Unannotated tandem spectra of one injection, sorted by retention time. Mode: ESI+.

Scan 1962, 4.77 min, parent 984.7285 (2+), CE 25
{87.045, 29 | 97.480, 24 | 97.486, 26 | 108.086, 14 | 115.076, 38 | 117.091, 100 | 157.122, 17 | 166.127, 18 | 175.133, 63 | 175.146, 13 | 233.175, 29 | 233.471, 11 | 777.861, 13}

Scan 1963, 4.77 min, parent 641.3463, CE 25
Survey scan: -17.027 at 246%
{84.946, 47 | 129.880, 43 | 260.103, 42 | 381.354, 45 | 512.193, 48 | 579.388, 95 | 579.471, 100 | 624.321, 92}

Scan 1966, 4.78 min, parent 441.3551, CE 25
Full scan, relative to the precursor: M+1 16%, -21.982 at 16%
{90.065, 2 | 119.086, 3 | 188.933, 2 | 219.820, 2 | 441.355, 100}

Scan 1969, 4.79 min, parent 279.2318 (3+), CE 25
{80.949, 100 | 81.071, 13 | 90.977, 10 | 95.086, 10 | 97.479, 18 | 97.485, 15 | 109.102, 15 | 121.102, 13 | 141.127, 13 | 149.023, 12 | 243.210, 9 | 244.638, 9 | 261.222, 20 | 279.231, 70}

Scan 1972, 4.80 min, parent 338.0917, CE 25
{81.071, 53 | 83.086, 69 | 88.113, 100 | 97.102, 79 | 114.092, 48 | 125.133, 38 | 135.117, 39 | 149.134, 40 | 251.862, 41 | 303.304, 86 | 321.317, 55}

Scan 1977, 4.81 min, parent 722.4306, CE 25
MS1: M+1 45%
{102.128, 100}

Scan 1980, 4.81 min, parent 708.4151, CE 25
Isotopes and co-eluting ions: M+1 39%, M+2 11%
{88.113, 100}

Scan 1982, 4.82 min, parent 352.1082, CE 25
{93.284, 8 | 97.481, 30 | 102.128, 100 | 179.545, 9}

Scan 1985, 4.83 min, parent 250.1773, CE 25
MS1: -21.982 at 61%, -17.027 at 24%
{145.033, 9 | 187.027, 9 | 241.988, 12 | 250.179, 100}

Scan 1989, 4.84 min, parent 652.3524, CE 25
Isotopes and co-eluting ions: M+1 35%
{223.051, 6 | 271.206, 5 | 279.115, 7 | 335.177, 6 | 433.154, 7 | 453.122, 7 | 509.186, 29 | 565.248, 14 | 621.311, 100}

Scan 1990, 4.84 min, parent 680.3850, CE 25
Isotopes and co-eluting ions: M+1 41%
{150.124, 4 | 176.025, 4 | 271.206, 6 | 279.115, 6 | 287.931, 4 | 453.123, 7 | 509.185, 17 | 565.245, 10 | 621.311, 100}

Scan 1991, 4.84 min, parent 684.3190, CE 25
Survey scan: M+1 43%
{643.293, 100 | 684.317, 5}

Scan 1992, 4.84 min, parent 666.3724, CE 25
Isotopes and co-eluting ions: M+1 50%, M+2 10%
{223.052, 5 | 271.206, 6 | 279.114, 7 | 335.174, 3 | 433.154, 7 | 453.125, 8 | 509.185, 23 | 565.250, 9 | 621.311, 100}

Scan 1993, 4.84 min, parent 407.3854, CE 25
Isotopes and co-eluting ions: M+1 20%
{76.884, 1 | 90.926, 1 | 351.323, 2 | 361.327, 2 | 407.386, 100}

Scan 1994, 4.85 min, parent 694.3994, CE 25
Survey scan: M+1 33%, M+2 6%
{79.057, 36 | 153.938, 34 | 393.086, 44 | 621.305, 100}

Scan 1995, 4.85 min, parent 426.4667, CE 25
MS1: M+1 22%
{78.985, 2 | 115.035, 2 | 180.957, 2 | 192.937, 2 | 342.985, 2 | 426.467, 100}

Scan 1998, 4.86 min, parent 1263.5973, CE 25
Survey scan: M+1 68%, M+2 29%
{643.293, 100 | 684.320, 5}

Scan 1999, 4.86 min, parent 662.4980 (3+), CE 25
{87.045, 19 | 97.478, 20 | 97.484, 25 | 99.081, 20 | 101.097, 14 | 108.086, 29 | 115.076, 45 | 117.091, 100 | 137.107, 26 | 157.123, 18 | 175.133, 73 | 195.149, 17 | 233.175, 42 | 509.187, 15}

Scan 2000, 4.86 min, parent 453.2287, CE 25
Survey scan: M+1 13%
{81.990, 4 | 102.128, 100 | 181.114, 3 | 223.052, 20}

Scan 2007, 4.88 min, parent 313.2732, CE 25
{83.698, 49 | 97.481, 100 | 109.102, 65 | 119.339, 48 | 142.775, 54 | 164.392, 53 | 186.913, 63 | 313.272, 66}

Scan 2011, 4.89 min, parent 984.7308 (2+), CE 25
{87.045, 40 | 97.481, 43 | 99.081, 25 | 108.086, 23 | 115.075, 54 | 117.091, 100 | 118.094, 14 | 157.123, 24 | 175.133, 66 | 176.137, 14 | 233.175, 33 | 807.954, 14 | 967.000, 13 | 1705.176, 19}

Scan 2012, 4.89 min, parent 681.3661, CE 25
{303.086, 37 | 317.385, 38 | 426.419, 45 | 622.318, 100 | 656.259, 44}

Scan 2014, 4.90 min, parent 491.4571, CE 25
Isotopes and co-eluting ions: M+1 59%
{154.123, 95 | 171.149, 100 | 173.925, 12 | 299.177, 12 | 450.285, 14 | 466.753, 12 | 473.471, 12}

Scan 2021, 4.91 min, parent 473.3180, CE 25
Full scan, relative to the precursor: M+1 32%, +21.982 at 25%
{305.130, 16 | 361.193, 100 | 417.255, 41 | 473.318, 8}

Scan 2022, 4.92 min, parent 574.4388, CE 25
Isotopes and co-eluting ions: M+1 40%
{102.128, 100}

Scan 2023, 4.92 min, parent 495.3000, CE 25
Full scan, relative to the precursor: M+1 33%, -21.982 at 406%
{97.483, 1 | 495.300, 100}

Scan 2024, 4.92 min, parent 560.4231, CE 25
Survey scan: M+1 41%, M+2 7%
{88.113, 100}

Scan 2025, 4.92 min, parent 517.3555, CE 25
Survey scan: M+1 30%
{75.301, 33 | 90.017, 32 | 97.480, 100 | 97.486, 36 | 102.195, 31 | 134.669, 35 | 195.726, 31 | 202.814, 30 | 273.528, 42 | 309.544, 31 | 361.193, 65}

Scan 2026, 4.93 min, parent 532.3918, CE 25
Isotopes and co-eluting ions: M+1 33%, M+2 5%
{99.047, 11 | 194.115, 23 | 224.885, 9 | 300.301, 11 | 308.070, 10 | 308.858, 11 | 361.193, 100 | 417.255, 80 | 473.316, 59 | 474.227, 9}

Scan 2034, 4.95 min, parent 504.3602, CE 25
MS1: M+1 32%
{189.898, 9 | 311.993, 12 | 361.193, 92 | 417.256, 100 | 473.320, 96}

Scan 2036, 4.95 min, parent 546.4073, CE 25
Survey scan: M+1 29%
{76.034, 78 | 109.031, 80 | 173.135, 77 | 268.891, 100 | 399.302, 93}

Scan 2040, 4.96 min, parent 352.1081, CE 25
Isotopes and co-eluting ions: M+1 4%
{81.148, 6 | 91.981, 6 | 97.479, 5 | 97.484, 7 | 102.128, 100 | 150.735, 5 | 171.566, 6}

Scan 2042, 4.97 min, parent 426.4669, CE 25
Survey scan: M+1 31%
{242.792, 2 | 267.979, 2 | 426.467, 100}

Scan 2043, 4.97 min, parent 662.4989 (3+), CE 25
{87.045, 26 | 97.483, 16 | 99.081, 28 | 101.096, 22 | 108.086, 29 | 115.075, 55 | 117.091, 100 | 137.107, 25 | 157.123, 23 | 175.133, 64 | 233.173, 39 | 291.217, 21 | 495.268, 15 | 551.325, 16}

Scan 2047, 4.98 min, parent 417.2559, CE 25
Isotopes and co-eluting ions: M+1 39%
{249.067, 7 | 305.130, 36 | 361.193, 100 | 417.255, 11}

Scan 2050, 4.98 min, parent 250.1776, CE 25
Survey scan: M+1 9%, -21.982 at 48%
{81.039, 7 | 241.988, 10 | 250.178, 100}

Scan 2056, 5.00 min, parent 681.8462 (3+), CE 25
{97.484, 37 | 115.076, 42 | 117.092, 100 | 145.434, 24 | 175.133, 56 | 212.478, 20 | 233.175, 44 | 328.073, 22 | 373.024, 21 | 711.994, 21 | 1159.435, 24 | 1273.549, 23 | 1330.944, 25 | 1900.713, 27}

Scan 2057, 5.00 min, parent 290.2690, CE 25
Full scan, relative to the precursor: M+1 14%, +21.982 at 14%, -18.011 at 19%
{90.977, 12 | 201.113, 5 | 242.248, 13 | 290.268, 100}

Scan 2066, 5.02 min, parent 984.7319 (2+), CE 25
{86.073, 14 | 87.045, 34 | 97.484, 19 | 99.081, 22 | 101.097, 15 | 108.086, 28 | 115.076, 43 | 117.091, 100 | 157.122, 35 | 175.133, 49 | 233.174, 34 | 423.216, 14 | 589.105, 15 | 1499.271, 14}

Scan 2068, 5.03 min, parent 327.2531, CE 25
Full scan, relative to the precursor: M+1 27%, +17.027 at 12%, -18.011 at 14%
{83.086, 55 | 89.061, 45 | 109.102, 49 | 109.967, 32 | 111.117, 37 | 127.112, 75 | 134.069, 33 | 158.857, 31 | 222.925, 31 | 322.965, 35 | 327.252, 100}

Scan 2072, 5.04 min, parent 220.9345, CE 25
{90.977, 100 | 97.480, 14 | 97.485, 14 | 165.039, 9 | 172.450, 9}

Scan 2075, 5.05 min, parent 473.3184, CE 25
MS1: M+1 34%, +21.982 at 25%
{305.130, 15 | 361.193, 100 | 417.256, 39 | 473.319, 8}

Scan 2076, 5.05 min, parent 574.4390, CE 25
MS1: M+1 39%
{102.128, 100}

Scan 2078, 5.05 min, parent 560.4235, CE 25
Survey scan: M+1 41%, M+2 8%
{88.113, 100 | 384.710, 5 | 443.183, 5 | 469.899, 5}

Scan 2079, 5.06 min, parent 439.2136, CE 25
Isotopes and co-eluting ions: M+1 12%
{87.653, 5 | 88.113, 32 | 97.484, 10 | 102.128, 100 | 282.848, 6}

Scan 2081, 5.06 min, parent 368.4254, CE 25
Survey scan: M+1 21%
{86.377, 2 | 97.481, 7 | 156.793, 2 | 233.814, 2 | 256.454, 2 | 368.425, 100}

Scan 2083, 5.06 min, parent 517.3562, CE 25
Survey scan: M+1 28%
{76.937, 85 | 180.886, 90 | 477.163, 100 | 513.536, 95}

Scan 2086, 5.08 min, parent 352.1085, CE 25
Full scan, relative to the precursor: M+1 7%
{102.128, 100 | 106.907, 6 | 200.925, 6}

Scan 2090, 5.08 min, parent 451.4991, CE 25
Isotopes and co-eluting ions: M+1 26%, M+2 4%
{85.002, 4 | 86.112, 4 | 97.483, 7 | 180.444, 4 | 451.498, 100}

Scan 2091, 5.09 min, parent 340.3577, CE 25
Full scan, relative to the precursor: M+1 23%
{205.035, 3 | 268.250, 4 | 295.746, 4 | 314.825, 4 | 340.358, 100}

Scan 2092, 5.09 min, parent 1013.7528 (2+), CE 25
{87.045, 45 | 97.483, 37 | 99.081, 44 | 101.097, 22 | 108.086, 25 | 115.076, 44 | 117.092, 100 | 157.122, 29 | 175.133, 81 | 227.201, 36 | 233.174, 38 | 829.611, 20 | 1219.707, 20 | 1522.120, 20}

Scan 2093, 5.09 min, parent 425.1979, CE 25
{88.113, 100 | 90.977, 34 | 102.128, 39 | 220.935, 41 | 288.919, 33}

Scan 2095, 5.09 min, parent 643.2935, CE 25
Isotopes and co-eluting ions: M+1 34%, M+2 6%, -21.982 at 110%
{156.802, 11 | 161.967, 11 | 242.077, 10 | 579.387, 17 | 579.478, 21 | 643.292, 100}

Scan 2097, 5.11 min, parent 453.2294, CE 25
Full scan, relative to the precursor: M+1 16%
{102.128, 100 | 316.868, 4}

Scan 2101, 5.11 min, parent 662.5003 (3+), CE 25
{87.045, 35 | 97.484, 48 | 115.076, 46 | 117.091, 100 | 126.436, 28 | 175.133, 36 | 233.176, 47 | 495.269, 37 | 551.329, 63 | 607.388, 57 | 1093.636, 30 | 1628.503, 41 | 1691.641, 36 | 1768.443, 31}

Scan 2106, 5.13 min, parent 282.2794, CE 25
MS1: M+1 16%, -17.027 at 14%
{83.086, 33 | 124.034, 27 | 135.117, 26 | 149.132, 28 | 178.847, 26 | 239.873, 25 | 282.279, 100}

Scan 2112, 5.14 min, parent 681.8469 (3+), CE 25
{87.045, 18 | 97.483, 17 | 99.081, 13 | 101.097, 11 | 108.086, 29 | 115.076, 46 | 117.091, 100 | 137.107, 14 | 157.123, 10 | 175.134, 48 | 233.175, 32 | 291.217, 14 | 1130.682, 10 | 1330.090, 10}

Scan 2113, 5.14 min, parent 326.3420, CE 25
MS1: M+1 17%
{108.076, 3 | 204.111, 3 | 300.351, 3 | 326.342, 100}

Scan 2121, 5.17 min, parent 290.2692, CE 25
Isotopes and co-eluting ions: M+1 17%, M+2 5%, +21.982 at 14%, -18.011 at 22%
{79.080, 4 | 90.977, 7 | 96.038, 6 | 122.082, 7 | 192.050, 5 | 242.248, 16 | 246.126, 6 | 290.268, 100}

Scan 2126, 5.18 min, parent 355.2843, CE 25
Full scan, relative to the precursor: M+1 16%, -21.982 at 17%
{97.001, 25 | 224.774, 26 | 230.041, 32 | 294.688, 29 | 349.688, 28 | 355.283, 100}

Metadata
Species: Homo sapiens
Mass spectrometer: Thermo Q Exactive Orbitrap
Sample: blank or medium control
Genotype: control shRNA (shNC)
Method: positive ion mode
Medium: DMEM with 10% fetal bovine serum
Extract: methanol-chloroform lipid extraction
Strain: RCC4
Material: renal cancer cells
Dataset: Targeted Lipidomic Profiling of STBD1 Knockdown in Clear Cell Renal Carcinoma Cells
